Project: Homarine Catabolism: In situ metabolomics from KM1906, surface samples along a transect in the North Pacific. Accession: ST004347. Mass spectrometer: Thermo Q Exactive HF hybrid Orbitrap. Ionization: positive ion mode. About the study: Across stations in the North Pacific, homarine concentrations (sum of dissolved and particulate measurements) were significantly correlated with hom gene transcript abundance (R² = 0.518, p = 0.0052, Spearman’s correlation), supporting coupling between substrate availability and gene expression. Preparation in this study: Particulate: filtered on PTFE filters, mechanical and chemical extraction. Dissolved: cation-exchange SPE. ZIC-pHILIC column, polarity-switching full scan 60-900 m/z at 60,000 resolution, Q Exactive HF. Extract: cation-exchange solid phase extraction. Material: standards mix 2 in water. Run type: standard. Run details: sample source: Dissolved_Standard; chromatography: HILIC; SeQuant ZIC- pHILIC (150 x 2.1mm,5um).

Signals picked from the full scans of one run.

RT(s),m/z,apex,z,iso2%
442,273.127,3.8e4,-,-
442,131.090,3.2e4,-,-
442,206.102,2.6e4,-,-
442,725.058,2.5e4,-,-
442,244.118,2.2e4,-,-
443,100.937,9.1e4,-,-
443,178.384,3.9e4,-,-
443,108.927,2.8e4,-,-
443,134.007,2.6e4,-,-
443,106.948,2.4e4,-,-
443,63.064,2.2e4,-,-
444,393.068,1.3e5,-,-
444,163.981,8.8e4,-,-
444,332.064,8.0e4,-,-
444,261.121,6.2e4,-,-
444,602.022,4.9e4,-,-
444,516.048,4.6e4,-,-
444,160.994,3.8e4,-,-
444,100.040,3.3e4,-,-
444,703.077,2.7e4,-,-
444,316.188,2.5e4,-,-
444,172.133,2.3e4,-,-
445,106.087,1.2e5,-,-
445,338.145,8.5e4,-,-
445,659.112,8.2e4,-,-
445,681.095,6.4e4,-,-
445,360.987,3.6e4,-,-
445,227.246,3.4e4,-,-
445,104.968,3.3e4,-,-
445,117.055,3.2e4,-,-
445,126.128,3.0e4,-,-
445,384.358,2.5e4,-,-
445,680.480,2.4e4,-,-
446,166.123,1.2e5,-,-
446,87.092,8.6e4,-,-
446,126.066,8.3e4,-,-
446,168.065,6.5e4,-,-
446,371.086,3.9e4,-,-
446,436.342,3.0e4,-,-
446,140.107,2.4e4,-,-
446,389.998,2.2e4,-,-
446,218.211,2.1e4,-,-
447,329.121,5.9e4,-,-
447,343.100,4.4e4,-,-
447,96.056,3.8e4,-,-
447,77.039,3.6e4,-,-
447,128.107,2.4e4,-,-
448,430.019,7.0e4,-,-
448,369.135,3.3e4,-,-
448,324.165,3.0e4,-,-
448,129.077,2.3e4,-,-
449,366.176,1.3e5,-,-
449,260.151,3.6e4,-,-
449,153.077,2.2e4,-,-
449,138.055,1.5e5,-,-
449,105.045,3.7e4,-,-
449,357.098,2.8e4,-,-
449,129.066,2.0e4,-,-
449,208.935,2.0e4,-,-
450,225.135,2.9e4,-,-
450,140.082,2.3e4,-,-
451,210.196,2.2e4,-,-
451,332.186,2.1e4,-,-
452,91.030,7.0e4,-,-
452,580.040,4.5e4,-,-
452,522.005,3.2e4,-,-
452,340.348,2.6e4,-,-
452,147.076,2.6e4,-,-
452,259.013,2.5e4,-,-
452,126.055,2.4e4,-,-
453,408.037,1.3e5,1,-
453,294.983,3.7e4,-,-
453,236.113,3.2e4,-,-
453,525.057,3.1e4,-,-
453,244.118,2.6e4,-,-
453,362.984,2.4e4,-,-
454,541.148,1.2e5,1,23
454,217.986,8.0e4,-,-
454,354.051,7.4e4,-,-
454,352.197,7.1e4,-,-
454,500.022,5.4e4,-,-
454,318.155,5.2e4,-,-
454,187.079,4.0e4,-,-
454,63.064,3.0e4,-,-
454,623.171,2.8e4,-,-
454,127.087,2.6e4,-,-
454,285.200,2.5e4,-,-
454,360.181,2.5e4,-,-
454,479.044,2.1e4,-,-
454,209.013,2.0e4,-,-
455,365.967,5.2e4,-,-
455,625.098,3.0e4,-,-
456,202.180,2.8e4,-,-
456,66.035,2.1e4,-,-
457,478.041,1.1e5,-,-
457,257.153,4.1e4,-,-
458,312.041,6.1e4,-,-
458,598.141,4.5e4,-,-
458,194.046,3.8e4,-,-
458,148.988,3.4e4,-,-
458,172.966,2.7e4,-,-
458,198.128,2.3e4,-,-
459,138.043,1.4e5,-,-
459,399.109,3.8e4,-,-
459,186.944,3.7e4,-,-
459,60.058,2.4e4,-,-
459,89.080,2.0e4,-,-
460,342.026,2.1e4,-,-
460,334.925,2.4e4,-,-
461,191.164,2.3e4,-,-
462,152.057,3.8e4,-,-
462,183.088,2.5e4,-,-
463,119.035,7.8e4,-,-
463,211.108,2.6e4,-,-
464,318.951,1.4e5,-,-
464,466.932,3.9e4,-,-
464,109.076,2.1e4,-,-
464,313.176,2.0e4,-,-
465,315.150,1.4e5,-,-
465,211.996,6.3e4,-,-
465,270.085,4.0e4,-,-
465,181.053,3.8e4,-,-
465,106.053,3.0e4,-,-
465,150.058,2.3e4,-,-
465,226.107,2.1e4,-,-
466,373.155,5.3e4,-,-
466,384.403,3.2e4,-,-
466,536.166,2.4e4,-,-
466,96.056,2.1e4,-,-
467,166.050,4.2e4,-,-
467,110.060,2.1e4,-,-
468,530.039,3.3e4,-,-
468,563.033,2.6e4,-,-
468,541.051,2.0e4,-,-
469,96.045,9.9e4,-,-
469,612.061,3.4e4,-,-
469,285.200,2.3e4,-,-
470,439.051,9.3e4,-,-
470,382.058,6.5e4,-,-
470,357.188,5.8e4,-,-
470,178.072,4.6e4,-,-
470,297.131,2.3e4,-,-
470,108.081,2.2e4,-,-
471,464.081,1.5e5,1,-
471,330.141,1.2e5,-,-
471,110.035,1.1e5,-,-
471,342.177,8.0e4,-,-
471,562.199,7.6e4,1,-
471,126.055,3.7e4,-,-
471,157.170,2.9e4,-,-
471,99.092,2.7e4,-,-
471,171.973,2.1e4,-,-
471,239.128,2.0e4,-,-
471,308.047,4.1e4,-,-
471,279.090,3.4e4,-,-
471,384.359,2.7e4,-,-
471,178.123,2.6e4,-,-
471,477.108,2.4e4,-,-
472,149.018,2.1e4,-,-
473,87.045,1.1e5,-,-
473,156.138,6.2e4,-,-
473,315.301,3.6e4,-,-
474,313.052,9.1e4,1,-
474,355.171,5.6e4,-,-
474,486.063,5.3e4,-,-
474,327.141,4.2e4,-,-
474,359.988,2.8e4,-,-
474,243.120,2.3e4,-,-
474,421.045,2.0e4,-,-
475,560.154,7.1e4,-,-
475,159.028,6.2e4,-,-
475,211.094,5.4e4,-,-
475,502.158,3.6e4,-,-
475,341.182,2.5e4,-,-
475,606.164,2.2e4,-,-
476,332.074,1.1e5,-,-
476,587.230,3.2e4,-,-
477,398.092,3.2e4,-,-
477,265.104,2.2e4,-,-
478,469.115,2.2e4,-,-
479,397.182,1.5e5,-,-
479,549.170,3.0e4,-,-
479,101.060,2.2e4,-,-
479,206.102,2.0e4,-,-
480,336.165,1.3e5,-,-
480,527.189,8.9e4,1,-
480,190.050,3.3e4,-,-
480,208.935,2.0e4,-,-
480,366.373,2.0e4,-,-
481,313.089,1.2e5,1,-
482,512.176,6.3e4,-,-
482,493.017,3.5e4,-,-
482,309.138,2.9e4,-,-
482,337.168,2.4e4,-,-
482,227.243,2.3e4,-,-
482,140.959,2.2e4,-,-
482,394.078,2.1e4,-,-
483,534.156,6.4e4,-,-
483,653.175,2.6e4,-,-
483,322.186,2.3e4,-,-
